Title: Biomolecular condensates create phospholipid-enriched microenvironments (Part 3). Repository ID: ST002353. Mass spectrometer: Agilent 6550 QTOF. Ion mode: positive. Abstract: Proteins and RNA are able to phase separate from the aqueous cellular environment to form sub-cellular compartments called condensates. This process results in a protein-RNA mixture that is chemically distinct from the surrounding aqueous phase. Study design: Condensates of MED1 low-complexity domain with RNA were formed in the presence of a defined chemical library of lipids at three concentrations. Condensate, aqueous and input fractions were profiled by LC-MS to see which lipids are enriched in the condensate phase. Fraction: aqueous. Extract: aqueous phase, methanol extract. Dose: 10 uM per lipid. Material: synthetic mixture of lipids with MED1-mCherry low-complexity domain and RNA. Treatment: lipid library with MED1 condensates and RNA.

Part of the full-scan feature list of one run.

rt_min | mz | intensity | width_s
8.55 | 283.264 | 1.2e4 | 74
8.55 | 213.150 | 1.1e4 | 88
8.55 | 134.081 | 1.1e4 | 16
8.55 | 250.181 | 7.9e3 | 51
8.57 | 208.121 | 3.3e4 | 8
8.57 | 173.056 | 1.7e4 | 19
8.57 | 196.170 | 1.5e4 | 69
8.57 | 269.211 | 1.3e4 | 92
8.57 | 224.165 | 1.2e4 | 77
8.57 | 171.138 | 1.1e4 | 76
8.57 | 257.181 | 1.1e4 | 39
8.57 | 341.304 | 9.9e3 | 44
8.57 | 265.182 | 9.5e3 | 51
8.57 | 190.106 | 8.8e3 | 13
8.57 | 228.232 | 8.5e3 | 51
8.57 | 183.102 | 7.8e3 | 47
8.57 | 200.129 | 7.6e3 | 43
8.57 | 235.131 | 6.4e3 | 48
8.57 | 324.216 | 6.0e3 | 32
8.59 | 774.590 | 2.8e4 | 84
8.59 | 222.120 | 2.0e4 | 110
8.59 | 197.154 | 1.8e4 | 93
8.59 | 357.238 | 1.3e4 | 23
8.59 | 249.185 | 9.3e3 | 52
8.59 | 191.105 | 7.7e3 | 49
8.60 | 199.169 | 1.6e4 | 96
8.60 | 227.163 | 1.4e4 | 92
8.60 | 313.273 | 1.4e4 | 90
8.60 | 327.289 | 1.1e4 | 63
8.60 | 261.242 | 9.2e3 | 52
8.60 | 229.179 | 8.8e3 | 68
8.60 | 169.088 | 7.5e3 | 47
8.60 | 211.132 | 6.6e3 | 13
8.60 | 355.229 | 6.6e3 | 5
8.60 | 421.336 | 6.4e3 | 45
8.62 | 279.160 | 2.7e4 | 112
8.62 | 354.231 | 1.5e4 | 89
8.62 | 346.010 | 1.4e4 | 71
8.62 | 265.253 | 1.2e4 | 82
8.62 | 219.174 | 1.1e4 | 74
